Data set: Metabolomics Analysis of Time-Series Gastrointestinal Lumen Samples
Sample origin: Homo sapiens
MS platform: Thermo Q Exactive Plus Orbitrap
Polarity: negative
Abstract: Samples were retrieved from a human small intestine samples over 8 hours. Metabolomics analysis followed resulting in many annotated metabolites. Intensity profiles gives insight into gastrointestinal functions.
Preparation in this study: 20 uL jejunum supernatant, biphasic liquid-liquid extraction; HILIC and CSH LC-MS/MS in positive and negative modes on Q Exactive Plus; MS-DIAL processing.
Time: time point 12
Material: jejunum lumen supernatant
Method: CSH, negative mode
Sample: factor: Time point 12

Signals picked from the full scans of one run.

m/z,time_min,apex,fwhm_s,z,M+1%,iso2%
394.2617,11.73,1.3e5,5,-,-,-
449.3112,11.74,8.4e5,6,-,-,-
224.0220,11.74,2.9e5,6,-,-,-
419.3187,11.75,1.1e6,39,1,32,-
143.0196,11.75,5.2e5,31,-,-,-
465.3238,11.75,3.6e5,9,-,-,-
174.9528,11.75,2.7e5,8,-,-,-
118.0282,11.75,2.6e5,3,-,-,-
578.4152,11.75,1.9e5,6,-,-,-
290.1752,11.75,1.9e5,10,-,-,-
357.2823,11.75,1.7e5,8,-,-,-
143.0697,11.75,1.7e5,4,-,-,-
332.2694,11.75,9.7e4,24,-,-,-
230.0480,11.76,6.1e5,13,-,-,-
212.0958,11.76,3.1e5,5,-,-,-
163.1114,11.76,2.8e5,16,-,-,-
426.9809,11.77,4.1e5,67,-,-,-
277.0273,11.77,1.9e5,8,-,-,-
213.1333,11.77,1.7e5,8,-,-,-
262.9754,11.77,2.9e5,10,-,-,-
272.0952,11.77,2.3e5,7,-,-,-
300.1255,11.77,2.2e5,2,-,-,-
209.0033,11.78,9.5e5,154,-,-,-
276.9908,11.78,8.4e5,91,-,-,-
236.9704,11.78,4.3e5,199,-,-,-
137.0259,11.78,3.0e5,4,-,-,-
212.0995,11.78,2.4e5,5,-,-,-
374.0129,11.78,2.1e5,3,-,-,-
384.9701,11.78,1.7e5,10,-,-,-
466.3265,11.78,1.6e5,7,-,-,-
183.0318,11.78,1.4e5,14,-,-,-
358.9939,11.79,1.0e6,100,-,-,-
269.0875,11.79,4.7e5,5,-,-,-
234.9747,11.80,1.1e6,251,-,-,-
316.1031,11.80,5.9e5,7,-,-,-
577.4129,11.80,3.9e5,11,-,-,-
256.0820,11.80,3.5e5,7,-,-,-
135.0343,11.80,3.0e5,16,-,-,-
383.1736,11.80,2.7e5,7,-,-,-
209.0658,11.80,2.2e5,3,-,-,-
412.9653,11.80,2.2e5,6,-,-,-
226.0534,11.80,1.4e5,11,-,-,-
344.9782,11.80,6.3e5,8,-,-,-
330.9624,11.80,2.0e5,7,-,-,-
240.1049,11.80,1.9e5,7,-,-,-
341.1265,11.80,1.6e5,7,-,-,-
194.9874,11.81,2.4e5,11,-,-,-
304.2078,11.81,1.8e5,4,-,-,-
166.0315,11.82,9.4e5,13,-,-,-
298.1291,11.82,6.1e5,9,-,-,-
619.4601,11.82,3.7e5,11,-,-,-
141.0217,11.82,3.3e5,12,-,-,-
359.1523,11.82,3.3e5,9,-,-,-
274.1804,11.82,2.9e5,6,-,-,-
225.1097,11.82,2.6e5,7,-,-,-
233.1538,11.82,2.0e5,4,-,-,-
186.0382,11.82,1.9e5,6,-,-,-
294.1786,11.82,1.8e5,3,-,-,-
126.9969,11.82,1.0e5,27,-,-,-
141.0238,11.82,1.0e5,4,-,-,-
507.3730,11.83,6.9e5,9,1,30,-
363.2563,11.83,2.7e5,3,-,-,-
356.2797,11.83,2.6e5,6,-,-,-
352.2119,11.83,1.8e5,6,-,-,-
146.0233,11.83,9.9e4,32,-,-,-
365.2661,11.83,2.7e5,5,-,-,-
159.1012,11.83,2.4e5,3,-,-,-
445.3527,11.83,1.9e5,3,-,-,-
379.2796,11.83,9.7e4,5,-,-,-
331.2663,11.84,6.1e5,20,-,-,-
405.3026,11.84,2.1e5,13,-,-,-
358.9450,11.84,2.0e5,8,-,-,-
304.2120,11.85,1.7e5,3,-,-,-
115.9191,11.85,1.5e5,3,-,-,-
379.2669,11.86,4.3e5,28,-,-,-
469.2644,11.86,3.4e5,13,-,-,-
533.4052,11.86,1.6e5,11,-,-,-
492.3608,11.86,5.6e5,13,-,-,-
1001.8040,11.86,2.9e5,6,-,-,-
483.3264,11.86,2.3e5,4,-,-,-
777.5908,11.86,2.3e5,8,-,-,-
933.7243,11.86,2.1e5,2,-,-,-
450.3136,11.86,2.1e5,6,-,-,-
941.7833,11.86,1.8e5,3,-,-,-
429.0129,11.86,1.7e5,1,-,-,-
396.9295,11.86,1.4e5,6,-,-,-
159.9742,11.87,3.2e5,10,-,-,-
413.0019,11.87,2.6e5,6,-,-,-
263.0117,11.87,2.2e5,7,-,-,-
370.2430,11.87,2.0e5,5,-,-,-
426.9322,11.87,1.8e5,5,-,-,-
336.9634,11.87,1.6e5,8,-,-,-
116.9270,11.87,1.4e5,6,-,-,-
384.9703,11.87,1.4e5,7,-,-,-
314.9268,11.88,1.8e5,4,-,-,-
192.9573,11.89,2.0e5,6,-,-,-
439.2822,11.90,2.8e5,6,-,-,-
445.2202,11.90,2.1e5,3,-,-,-
409.2435,11.90,1.9e5,4,-,-,-
1003.8075,11.90,1.6e5,5,-,-,-
511.0157,11.90,1.6e5,2,-,-,-
389.2898,11.90,1.4e5,6,-,-,-
1056.8735,11.90,1.2e5,2,-,-,-
435.3411,11.90,1.0e5,9,-,-,-
394.2620,11.91,1.7e5,7,-,-,-
843.8886,11.91,1.2e5,7,-,-,-
778.5918,11.92,1.9e5,2,-,-,-
620.4624,11.92,1.9e5,3,-,-,-
148.1117,11.92,1.5e5,8,-,-,-
1002.8075,11.93,2.3e5,6,-,-,-
248.9962,11.93,1.3e5,6,-,-,-
220.9948,11.95,1.2e5,10,-,-,-
213.1352,11.96,1.7e5,10,-,-,-
820.6405,11.96,2.3e5,4,-,-,-
116.9270,11.96,1.7e5,5,-,-,-
304.2124,11.96,1.7e5,3,-,-,-
137.0260,11.97,2.1e5,7,-,-,-
232.1697,11.97,1.5e5,1,-,-,-
212.0516,11.98,2.8e5,20,-,-,-
262.9754,11.98,2.1e5,2,-,-,-
705.5512,11.98,2.0e5,6,-,-,-
208.9335,12.00,1.4e5,6,-,-,-
215.0809,12.00,1.3e5,3,-,-,-
414.9976,12.00,1.2e5,4,-,-,-
483.3266,12.00,2.1e5,12,-,-,-
444.9833,12.00,2.0e5,6,-,-,-
482.9846,12.00,1.5e5,2,-,-,-
886.9400,12.00,1.5e5,6,-,-,-
359.1525,12.01,2.0e5,2,-,-,-
156.9795,12.01,1.3e5,6,-,-,-
226.0534,12.03,1.3e5,5,-,-,-
212.9264,12.05,3.1e5,5,-,-,-
430.9675,12.05,2.4e5,2,-,-,-
481.3292,12.06,5.8e5,24,1,36,-
819.6381,12.06,4.4e5,23,-,-,-
891.6770,12.06,2.3e5,10,1,63,-
705.5514,12.06,2.2e5,3,-,-,-
885.9354,12.06,2.0e5,6,-,-,-
1014.8251,12.06,1.9e5,3,-,-,-
942.7853,12.06,1.8e5,2,-,-,-
391.4307,12.06,1.6e5,7,-,-,-
435.3397,12.06,1.4e5,3,-,-,-
440.2849,12.06,1.3e5,3,-,-,-
297.2422,12.06,1.3e5,2,-,-,-
933.7243,12.06,2.3e5,10,1,67,-
405.3029,12.06,2.2e5,2,-,-,-
266.9623,12.06,2.0e5,3,-,-,-
941.7837,12.06,1.9e5,6,-,-,-
282.9747,12.08,1.3e5,5,-,-,-
215.0670,12.08,1.1e5,6,-,-,-
304.2126,12.08,1.0e5,9,-,-,-
183.0319,12.09,1.5e5,6,-,-,-
1013.8222,12.12,1.7e5,6,-,-,-
304.2066,12.12,1.4e5,5,-,-,-
265.1470,12.13,1.6e5,7,-,-,-
441.2795,12.13,1.4e5,3,-,-,-
368.2460,12.13,7.1e5,33,-,-,-
212.0518,12.13,3.3e5,10,-,-,-
1073.8427,12.13,2.8e5,8,1,93,-
927.9829,12.13,2.3e5,4,1,68,-
213.0208,12.14,1.7e5,25,-,-,-
226.0534,12.14,1.3e5,5,-,-,-
185.0458,12.15,1.2e5,5,-,-,-
214.0800,12.16,8.7e5,6,1,7,-
135.0344,12.16,2.3e5,7,-,-,-
198.0456,12.17,2.4e5,3,-,-,-
354.2640,12.17,1.5e5,3,-,-,-
445.3524,12.17,1.2e5,4,-,-,-
121.0279,12.19,3.0e5,25,-,-,-
135.0339,12.19,2.4e5,5,-,-,-
141.0461,12.19,2.4e5,9,-,-,-
212.0483,12.19,2.1e5,7,-,-,-
213.0890,12.19,1.8e5,13,-,-,-
245.0670,12.19,1.5e5,2,-,-,-
242.1751,12.20,1.5e5,6,-,-,-
210.0585,12.21,2.7e5,37,-,-,-
211.2261,12.21,2.1e5,9,-,-,-
970.0299,12.21,1.9e5,3,-,-,-
220.0190,12.21,1.8e5,11,-,-,-
326.1865,12.21,1.3e5,2,-,-,-
1115.8909,12.22,6.7e5,3,1,80,41
1055.8689,12.22,3.6e5,3,1,72,40
365.2661,12.22,3.4e5,16,-,-,-
337.2351,12.22,3.3e5,15,-,-,-
370.2428,12.22,3.2e5,5,-,-,-
227.2007,12.22,2.4e5,9,-,-,-
971.0329,12.22,2.2e5,4,-,-,-
435.3400,12.22,1.7e5,5,-,-,-
255.1530,12.22,1.7e5,3,-,-,-
375.1778,12.22,1.6e5,3,-,-,-
297.2425,12.22,1.6e5,6,-,-,-
820.6414,12.22,1.4e5,3,-,-,-
1371.1335,12.22,1.4e5,4,-,-,-
578.4152,12.22,1.4e5,2,-,-,-
409.3051,12.22,1.4e5,2,-,-,-
417.3038,12.22,1.3e5,4,-,-,-
212.0994,12.22,1.1e5,3,-,-,-
168.0288,12.23,1.2e5,16,-,-,-
212.0960,12.23,2.6e5,20,-,-,-
304.2064,12.25,1.3e5,4,-,-,-
402.9370,12.26,1.2e5,9,-,-,-
370.2583,12.26,1.1e5,27,-,-,-
1012.0767,12.27,1.6e5,2,-,-,-
417.3211,12.28,2.0e5,20,-,-,-
1013.0797,12.28,1.8e5,2,-,-,-
435.3311,12.28,1.6e5,3,-,-,-
252.9462,12.28,1.1e5,5,-,-,-
150.0004,12.29,1.2e5,6,-,-,-
141.0472,12.29,2.1e5,11,-,-,-
146.0233,12.29,1.4e5,4,-,-,-
304.2124,12.31,1.6e5,6,-,-,-
136.9897,12.32,2.3e5,13,-,-,-
115.0749,12.32,1.4e5,4,-,-,-
375.1778,12.32,1.3e5,2,-,-,-
155.0698,12.32,1.1e5,6,-,-,-
357.2828,12.33,1.8e5,4,-,-,-
304.2061,12.33,1.2e5,3,-,-,-
135.0436,12.33,1.1e5,3,-,-,-
215.0810,12.33,1.1e5,10,-,-,-
212.1060,12.33,9.8e4,5,-,-,-
151.0386,12.34,2.1e5,12,-,-,-
213.0141,12.34,1.6e5,2,-,-,-
352.2119,12.35,2.1e5,11,-,-,-
240.1596,12.35,1.5e5,5,-,-,-
328.1674,12.35,1.4e5,3,-,-,-
157.0855,12.36,4.2e5,34,-,-,-
135.0344,12.37,2.2e5,6,-,-,-
1025.9614,12.38,6.4e5,3,1,80,37
171.1377,12.38,3.5e5,37,-,-,-
174.1122,12.38,1.9e5,17,-,-,-
221.1536,12.38,1.4e5,6,-,-,-
138.0181,12.39,1.5e5,20,-,-,-
123.0072,12.39,1.2e5,7,-,-,-
136.0151,12.39,1.1e5,8,-,-,-
157.1219,12.39,9.6e5,48,-,-,-
159.1012,12.39,3.9e5,24,-,-,-
144.1096,12.39,1.9e5,11,-,-,-
364.9775,12.39,1.6e5,2,-,-,-
312.0126,12.39,1.2e5,2,-,-,-
311.1678,12.40,8.9e5,33,-,-,-
325.1833,12.40,8.2e5,35,-,-,-
186.1124,12.40,6.6e5,38,-,-,-
171.1013,12.40,5.6e5,45,-,-,-
126.0909,12.40,4.2e5,43,-,-,-
129.0906,12.40,3.6e5,34,-,-,-
356.2797,12.40,3.6e5,29,-,-,-
297.1521,12.40,3.5e5,37,-,-,-
225.1096,12.40,3.4e5,20,-,-,-
274.1804,12.40,3.3e5,23,-,-,-
333.2621,12.40,2.6e5,6,-,-,-
1372.1353,12.40,1.9e5,3,-,-,-
282.2512,12.40,1.7e5,3,-,-,-
819.6380,12.40,1.7e5,6,-,-,-
482.3314,12.40,1.6e5,2,-,-,-
465.3247,12.40,1.6e5,8,-,-,-
287.1137,12.40,1.6e5,4,-,-,-
236.1042,12.40,1.5e5,13,-,-,-
184.0966,12.40,1.5e5,12,-,-,-
394.2620,12.40,1.4e5,4,-,-,-
425.3373,12.40,1.4e5,7,-,-,-
423.2751,12.40,1.4e5,6,-,-,-
1370.1319,12.40,1.3e5,4,-,-,-
341.1266,12.40,1.2e5,4,-,-,-
196.0238,12.41,2.6e5,7,-,-,-
410.2930,12.41,1.5e5,3,-,-,-
279.2318,12.41,1.2e5,4,-,-,-
239.1255,12.41,1.2e5,4,-,-,-
338.9361,12.41,1.2e5,4,-,-,-
233.1539,12.42,1.6e5,3,-,-,-
137.0260,12.42,1.7e5,5,-,-,-
287.1968,12.42,1.4e5,11,-,-,-
212.0991,12.43,1.9e5,5,-,-,-
232.1695,12.43,1.5e5,8,-,-,-
160.0964,12.43,1.4e5,6,-,-,-
291.0430,12.43,1.2e5,8,-,-,-
135.0343,12.44,2.2e5,3,-,-,-
239.0888,12.44,9.7e4,31,-,-,-
172.0965,12.45,2.8e5,33,-,-,-
389.2896,12.45,1.6e5,7,-,-,-
348.2301,12.45,1.4e5,3,-,-,-
215.0812,12.45,1.2e5,3,-,-,-
322.0211,12.46,1.8e5,19,-,-,-
269.2480,12.46,1.1e5,5,-,-,-
254.1002,12.46,1.1e5,6,-,-,-
372.2744,12.47,2.3e5,25,-,-,-
290.1753,12.47,1.9e5,17,-,-,-
242.1750,12.47,1.1e5,13,-,-,-
181.0526,12.48,1.4e5,6,-,-,-
268.1158,12.48,1.4e5,7,-,-,-
339.1989,12.48,1.4e5,2,-,-,-
371.2354,12.48,1.2e5,4,-,-,-
140.1065,12.49,1.6e5,3,-,-,-
185.1168,12.49,1.2e5,4,-,-,-
212.0463,12.49,1.1e5,3,-,-,-
312.0126,12.50,1.2e5,5,-,-,-
150.0004,12.51,1.5e5,3,-,-,-
123.0106,12.52,2.0e5,23,-,-,-
207.1378,12.52,1.2e5,13,-,-,-
158.1253,12.52,1.2e5,15,-,-,-
212.1327,12.53,1.1e6,7,-,-,-
241.0185,12.54,1.6e5,6,-,-,-
312.1713,12.54,1.3e5,3,-,-,-
226.1438,12.54,1.3e5,15,-,-,-
304.2117,12.54,1.2e5,10,-,-,-
212.0993,12.56,2.3e5,8,-,-,-
141.0087,12.56,1.8e5,14,-,-,-
240.1597,12.56,1.2e5,11,-,-,-
199.1692,12.56,2.0e5,25,-,-,-
240.9825,12.56,1.1e5,17,-,-,-
213.1325,12.57,1.4e5,2,-,-,-
118.0283,12.58,2.6e5,27,-,-,-
212.0462,12.58,1.1e5,7,-,-,-
198.9743,12.59,1.9e5,11,-,-,-
226.0534,12.59,1.5e5,4,-,-,-
143.0698,12.60,2.1e5,20,-,-,-
245.9827,12.60,1.6e5,8,-,-,-
132.0552,12.60,1.4e5,5,-,-,-
119.9454,12.60,1.3e5,6,-,-,-
409.2901,12.60,5.5e5,18,1,31,39
263.9491,12.60,3.1e5,22,-,-,-
129.0542,12.60,2.2e5,19,-,-,-
435.3409,12.60,2.2e5,5,-,-,-
465.3248,12.60,1.9e5,2,-,-,-
213.1354,12.60,1.3e5,12,-,-,-
280.9777,12.61,3.7e5,27,-,-,-
212.0128,12.61,2.8e5,7,-,-,-
118.9680,12.61,2.8e5,26,-,-,-
203.0314,12.62,1.1e5,10,-,-,-
131.0698,12.63,1.4e5,5,-,-,-
265.9460,12.63,1.0e5,7,-,-,-
137.0341,12.64,1.4e5,6,-,-,-
266.9623,12.64,2.1e5,9,-,-,-
324.9208,12.64,1.1e5,17,-,-,-
239.0948,12.65,9.7e5,25,-,-,-
116.9709,12.66,6.1e5,52,-,-,-
137.0260,12.66,2.0e5,11,-,-,-
312.0127,12.66,1.6e5,4,-,-,-
213.0196,12.66,1.3e5,4,-,-,-
286.1108,12.66,8.0e5,29,-,-,-
211.9282,12.66,8.0e5,25,1,10,31
406.9227,12.66,1.3e5,6,-,-,-
366.0066,12.66,1.1e5,5,-,-,-
286.0354,12.67,1.8e5,6,-,-,-
270.9417,12.67,1.5e5,4,-,-,-
212.1036,12.67,1.4e5,11,-,-,-
241.1053,12.67,1.3e5,3,-,-,-
305.9863,12.67,1.2e5,2,-,-,-
468.9685,12.67,1.2e5,5,-,-,-
134.0457,12.68,4.5e5,4,-,-,-
173.1169,12.68,3.9e5,14,-,-,-
346.0655,12.68,3.3e5,5,-,-,-
145.0855,12.68,3.3e5,7,-,-,-
183.0318,12.68,2.4e5,4,-,-,-
220.0190,12.68,2.4e5,2,-,-,-
416.9523,12.68,2.3e5,6,-,-,-
334.9495,12.68,2.2e5,6,-,-,-
294.9860,12.68,2.1e5,5,-,-,-
187.0962,12.68,1.1e5,2,-,-,-
230.0480,12.69,1.0e6,4,-,-,-
226.0896,12.69,5.4e5,24,-,-,-
155.0003,12.69,4.4e5,3,-,-,-
272.0952,12.69,3.5e5,5,-,-,-
215.0035,12.69,3.4e5,3,-,-,-
158.9376,12.69,2.9e5,4,-,-,-
369.9962,12.69,2.2e5,5,-,-,-
364.9776,12.69,2.2e5,3,-,-,-
185.0416,12.69,1.8e5,4,-,-,-
240.1050,12.69,1.6e5,5,-,-,-
350.9620,12.69,1.5e5,1,-,-,-
370.0324,12.69,1.3e5,3,-,-,-
362.9808,12.70,7.7e5,3,-,-,-
494.9685,12.70,6.1e5,2,-,-,-
194.9874,12.70,5.9e5,3,-,-,-
262.9753,12.70,5.9e5,2,-,-,-
444.9833,12.70,5.8e5,2,-,-,-
403.0199,12.70,5.2e5,2,-,-,-
321.0169,12.70,4.4e5,2,-,-,-
142.9947,12.70,4.3e5,2,-,-,-
202.9861,12.70,4.1e5,2,-,-,-
512.9710,12.70,4.1e5,2,-,-,-
567.0266,12.70,3.8e5,2,-,-,-
348.9649,12.70,3.7e5,12,-,-,-
430.9678,12.70,3.5e5,3,-,-,-
564.9874,12.70,3.4e5,3,-,-,-
448.9957,12.70,3.3e5,2,-,-,-
171.0261,12.70,3.1e5,4,-,-,-
412.9658,12.70,3.0e5,2,-,-,-
330.9623,12.70,2.9e5,1,-,-,-
482.9834,12.70,2.7e5,3,-,-,-
176.9589,12.70,2.4e5,2,-,-,-
218.0054,12.70,2.2e5,1,-,-,-
284.9896,12.70,2.1e5,2,-,-,-
201.0242,12.70,1.7e5,2,-,-,-
239.0138,12.70,1.7e5,2,-,-,-
302.0876,12.70,1.6e5,4,-,-,-
282.9750,12.70,1.3e5,7,-,-,-
381.0081,12.70,8.2e5,2,-,-,-
463.0113,12.70,6.9e5,2,-,-,-
298.1291,12.70,6.6e5,5,1,12,19
754.9944,12.70,6.4e5,2,-,-,-
